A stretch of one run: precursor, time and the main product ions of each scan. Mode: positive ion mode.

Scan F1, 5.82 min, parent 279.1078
mz,intensity
97.0289,100
105.0708,44
118.0773,31
119.0851,50
145.0649,43
146.0727,86
163.0758,33
164.0830,30
169.1011,61
197.0963,48

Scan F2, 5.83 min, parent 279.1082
mz,intensity
97.0283,100
105.0707,30
118.0770,33
119.0855,49
135.0808,29
145.0650,34
146.0721,96
163.0756,34
169.1011,61
197.0961,54

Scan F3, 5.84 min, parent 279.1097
mz,intensity
97.0288,96
105.0699,38
118.0772,35
119.0856,55
145.0649,36
146.0722,100
163.0754,39
164.0822,32
169.1006,65
197.0970,49

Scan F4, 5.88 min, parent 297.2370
mz,intensity
97.0299,30
119.0844,26
146.0703,44
163.0796,34
164.0844,21
169.1007,33
180.1759,100
197.0977,30
243.1000,32
261.1134,33

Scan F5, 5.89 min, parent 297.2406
mz,intensity
97.0307,22
146.0733,37
163.0782,19
164.0836,19
169.0996,24
180.1736,100
181.1799,21
197.0974,38
243.1032,19
261.1090,23

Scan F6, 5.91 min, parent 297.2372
mz,intensity
119.0828,12
146.0715,24
163.0761,20
164.0816,14
180.1746,100
181.1745,18
197.0950,21
215.1078,12
243.1043,14
261.1158,15

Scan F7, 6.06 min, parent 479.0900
mz,intensity
97.0298,7
163.0392,100
164.0396,9
165.0480,4
181.0558,11
317.0680,94
318.0742,14
323.1240,3
325.0944,17

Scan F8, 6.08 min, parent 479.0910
mz,intensity
97.0265,5
137.0603,6
163.0383,77
164.0428,9
181.0428,5
275.0504,7
317.0656,100
318.0703,16
319.0677,6
325.0887,17

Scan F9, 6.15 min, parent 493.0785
mz,intensity
136.0961,5
315.0481,11
317.0643,100
318.0724,33

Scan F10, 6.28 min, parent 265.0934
mz,intensity
117.0714,37
145.0649,75
146.0761,14
155.0618,26
173.0598,100
174.0639,16
190.0619,52
203.0687,20
205.0849,20
217.0862,52

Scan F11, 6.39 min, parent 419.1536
mz,intensity
167.0729,56
173.0607,52
205.0859,100
206.0954,15
217.0852,45
218.0882,14
235.0990,19
247.0932,15
330.1130,30
331.1124,16

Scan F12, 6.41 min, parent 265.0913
mz,intensity
115.0531,14
117.0703,29
145.0646,95
146.0669,15
173.0593,100
174.0693,21
190.0615,71
203.0732,15
205.0880,33
217.0829,50

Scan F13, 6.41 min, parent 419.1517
mz,intensity
167.0697,61
173.0584,59
190.0616,17
205.0853,100
206.0911,21
217.0870,49
235.0940,19
265.1081,14
330.1100,34
331.1176,13

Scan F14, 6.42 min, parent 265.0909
mz,intensity
115.0530,16
117.0705,27
145.0643,89
146.0647,14
156.0605,15
173.0593,100
190.0644,58
202.0604,15
205.0845,34
217.0890,40

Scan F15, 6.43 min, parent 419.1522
mz,intensity
167.0718,58
173.0595,63
190.0629,16
205.0862,100
206.0910,16
217.0888,48
235.0968,20
247.0979,17
265.1074,14
330.1078,39

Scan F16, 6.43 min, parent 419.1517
mz,intensity
167.0710,70
173.0590,63
203.0694,14
205.0873,100
206.0884,17
217.0868,49
235.0999,17
247.0953,19
330.1088,42
331.1174,13

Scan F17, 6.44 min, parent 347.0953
mz,intensity
79.0529,8
103.0545,13
107.0497,10
111.0442,4
131.0497,100
132.0521,11
135.0429,16
149.0566,4
163.0410,10
181.0463,6

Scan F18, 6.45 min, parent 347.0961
mz,intensity
77.0373,4
79.0548,4
103.0553,8
107.0498,11
125.0570,3
131.0491,100
132.0506,6
135.0429,15
136.0611,3
163.0390,15

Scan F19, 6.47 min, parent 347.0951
mz,intensity
79.0530,7
97.0661,4
103.0554,10
107.0529,10
131.0500,100
132.0511,11
135.0464,11
149.0607,3
163.0394,21
164.0410,2

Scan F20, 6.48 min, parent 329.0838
mz,intensity
79.0523,4
103.0549,18
107.0489,6
131.0490,100
132.0536,9
135.0433,14
163.0381,6
164.0457,4
315.0864,9
316.0899,5

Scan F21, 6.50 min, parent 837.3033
mz,intensity
167.0689,9
205.0865,28
206.0875,6
235.0963,28
265.1078,100
266.1140,13
330.1099,13
383.1472,11
401.1607,52
402.1597,12

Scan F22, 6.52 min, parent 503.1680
mz,intensity
85.0257,18
137.0592,100
138.0615,11
175.0755,42
199.0726,19
279.1039,15
291.1065,20
311.1269,31
323.1254,24
324.1321,12

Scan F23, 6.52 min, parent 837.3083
mz,intensity
205.0864,40
235.0946,31
236.0968,9
265.1080,100
266.1179,13
330.1117,17
383.1492,9
401.1636,51
402.1628,10
419.1723,8

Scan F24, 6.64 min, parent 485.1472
mz,intensity
71.0484,33
85.0294,34
129.0550,32
145.0252,8
177.0554,100
195.0620,9
237.0974,6
287.0863,6
339.1126,14
340.1087,6

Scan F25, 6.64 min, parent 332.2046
mz,intensity
118.0705,70
120.0797,100
121.1001,59
148.1325,36
162.0970,51
164.1066,38
192.1052,65
312.2017,32
314.2206,71
315.2180,54

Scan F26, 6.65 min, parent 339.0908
mz,intensity
85.0303,4
97.0298,5
117.0307,5
145.0289,32
149.0573,2
177.0552,100
178.0614,11

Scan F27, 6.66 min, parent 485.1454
mz,intensity
71.0496,23
85.0292,35
127.0366,6
129.0549,23
147.0683,6
177.0545,100
178.0599,15
179.0684,6
195.0633,6
339.1074,18

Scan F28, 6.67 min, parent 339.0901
mz,intensity
69.0336,2
81.0339,3
97.0282,7
117.0351,3
145.0288,34
146.0340,2
149.0603,3
177.0542,100
178.0579,12
195.0644,3

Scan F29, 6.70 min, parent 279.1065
mz,intensity
91.0540,22
97.0281,100
105.0716,30
107.0865,24
119.0875,22
131.0861,32
147.0808,38
169.1007,39
187.1098,23
197.0991,26

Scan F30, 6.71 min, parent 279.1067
mz,intensity
91.0540,24
97.0292,100
105.0696,37
107.0849,26
117.0692,26
119.0845,43
146.0726,30
147.0784,59
169.1012,58
197.0968,53

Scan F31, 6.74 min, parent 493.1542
mz,intensity
145.0307,3
177.0540,100
178.0582,11
195.0585,2
339.1087,22
340.1217,4

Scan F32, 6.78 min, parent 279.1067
mz,intensity
91.0546,20
97.0287,100
105.0702,17
118.0764,16
119.0851,21
146.0733,18
147.0795,33
169.1010,34
197.0939,29
215.1075,16

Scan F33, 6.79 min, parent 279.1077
mz,intensity
91.0546,42
97.0284,100
105.0696,41
118.0766,37
119.0874,28
145.0634,33
146.0730,44
147.0784,55
169.1030,63
197.0938,40

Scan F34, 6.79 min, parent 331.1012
mz,intensity
81.0679,13
103.0542,21
109.0645,7
119.0496,7
131.0490,100
149.0565,11
165.0522,9
177.0510,5

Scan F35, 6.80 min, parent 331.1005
mz,intensity
81.0712,11
91.0553,12
103.0553,14
109.0641,17
131.0507,100
132.0547,9
137.0584,15
137.0848,7
149.0601,11
149.0937,6

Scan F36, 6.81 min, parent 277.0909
mz,intensity
69.0329,18
91.0551,39
97.0291,100
105.0704,27
118.0769,17
119.0857,32
147.0790,36
169.1007,31
197.0981,26
215.1069,18

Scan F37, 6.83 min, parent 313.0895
mz,intensity
79.0555,3
91.0524,5
103.0533,20
104.0621,4
131.0498,100
132.0523,14
137.0573,5
147.0453,4
165.0510,4
166.0634,3

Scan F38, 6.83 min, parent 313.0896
mz,intensity
77.0359,3
81.0711,3
82.0776,3
91.0546,8
103.0535,18
119.0471,6
131.0500,100
132.0533,13
135.0799,2
165.0543,5

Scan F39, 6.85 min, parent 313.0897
mz,intensity
77.0366,2
79.0546,3
91.0536,5
103.0553,12
109.0657,4
119.0494,5
131.0490,100
132.0525,10
137.0806,3
165.0570,9

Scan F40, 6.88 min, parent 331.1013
mz,intensity
79.0516,4
81.0703,7
91.0551,8
103.0565,7
109.0633,6
119.0475,7
131.0493,100
132.0505,11
137.0616,14
165.0529,5

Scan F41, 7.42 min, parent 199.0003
mz,intensity
77.0401,64
79.0537,100
89.0387,37
90.0479,15
105.0444,14
107.0478,54
118.0410,92
125.0149,72
127.0093,23
135.0448,17

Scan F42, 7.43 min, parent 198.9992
mz,intensity
77.0385,75
79.0545,100
89.0379,44
90.0467,12
107.0483,41
118.0412,81
125.0153,78
127.0111,23
135.0446,15
153.0098,12

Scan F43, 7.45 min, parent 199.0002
mz,intensity
65.0385,9
77.0397,70
79.0537,100
89.0401,35
98.9994,11
107.0509,34
118.0415,83
125.0149,70
127.0124,15
135.0451,15

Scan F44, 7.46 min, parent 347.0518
mz,intensity
103.0543,11
131.0495,100
132.0561,9
135.0392,2
150.0324,3
163.0388,28
181.0040,14
183.0021,4

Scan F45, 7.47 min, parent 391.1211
mz,intensity
105.0665,5
121.0857,5
145.0277,14
149.0592,7
151.0679,5
159.0439,8
177.0546,100
178.0586,13
189.0709,5
195.0691,16

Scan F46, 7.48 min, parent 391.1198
mz,intensity
121.0658,7
145.0257,7
149.0592,14
177.0547,100
177.1756,6
178.0582,21
179.0742,8
195.0614,13
196.0686,5
219.0678,5

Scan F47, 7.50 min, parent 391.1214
mz,intensity
81.0717,7
121.0669,6
137.0574,7
145.0299,10
149.0576,19
151.0820,10
177.0555,100
178.0551,28
195.0677,17
233.1564,8

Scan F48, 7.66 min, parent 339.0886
mz,intensity
85.0298,7
117.0327,6
124.1261,6
137.1126,5
145.0270,26
149.0600,9
167.0830,5
177.0555,100
178.0582,19
226.0591,5

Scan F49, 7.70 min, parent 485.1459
mz,intensity
71.0492,25
83.0502,6
85.0294,40
129.0563,12
147.0602,9
177.0525,100
178.0553,7
179.0774,6
207.0622,5
339.1068,16

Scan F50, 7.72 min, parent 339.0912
mz,intensity
69.0324,5
69.0736,4
82.0377,5
85.0304,5
97.0268,14
99.0421,5
145.0288,31
149.0561,7
177.0562,100
178.0607,6

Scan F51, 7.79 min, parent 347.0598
mz,intensity
131.0436,12
258.0558,13
286.0557,47
287.0575,21
314.0413,61
331.0567,13
332.0524,100
333.0603,19

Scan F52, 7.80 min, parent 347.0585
mz,intensity
72.0550,8
131.0530,7
258.0517,14
260.0575,8
286.0469,60
287.0532,19
314.0471,58
315.0405,18
332.0537,100
333.0541,25

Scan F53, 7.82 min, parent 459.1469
mz,intensity
91.0532,6
93.0695,22
103.0547,58
104.0585,7
121.0647,100
122.0670,10
131.0501,59
132.0526,6
149.0591,64
150.0639,9

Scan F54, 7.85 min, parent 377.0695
mz,intensity
288.0606,8
316.0518,21
317.0540,8
327.0260,7
344.0557,26
344.1267,12
347.0352,10
362.0635,100

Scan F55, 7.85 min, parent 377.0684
mz,intensity
95.0905,11
316.0590,63
344.0518,35
347.0439,16
361.1351,9
361.3709,10
362.0663,100
363.0613,20

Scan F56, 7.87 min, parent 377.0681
mz,intensity
288.0658,9
314.1645,6
316.0568,38
317.0767,12
344.0566,38
345.0587,13
347.0367,11
361.0507,12
362.0653,100
363.0715,15

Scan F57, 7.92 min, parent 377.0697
mz,intensity
175.0408,7
189.0844,8
201.0951,12
316.0620,35
344.0509,39
345.0564,19
347.0383,18
362.0644,100
363.0682,18
363.1227,13

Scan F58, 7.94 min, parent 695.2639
mz,intensity
97.0300,25
167.0332,100
168.0355,12
177.0547,58
207.1322,16
245.0785,6
291.0877,75
292.1011,16
309.0980,17
310.0936,11

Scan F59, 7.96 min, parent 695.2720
mz,intensity
97.0289,28
167.0350,94
168.0377,13
177.0547,82
178.0593,11
207.1434,17
245.0807,7
291.0867,100
292.0924,28
309.0979,37

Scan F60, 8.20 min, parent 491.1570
mz,intensity
85.0297,6
91.0510,6
93.0713,13
121.0686,20
127.0361,12
145.0496,8
149.0593,100
150.0623,8
167.0707,85
168.0738,8

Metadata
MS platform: micrOTOF-Q II
Sample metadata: run type: pooled QC
Title: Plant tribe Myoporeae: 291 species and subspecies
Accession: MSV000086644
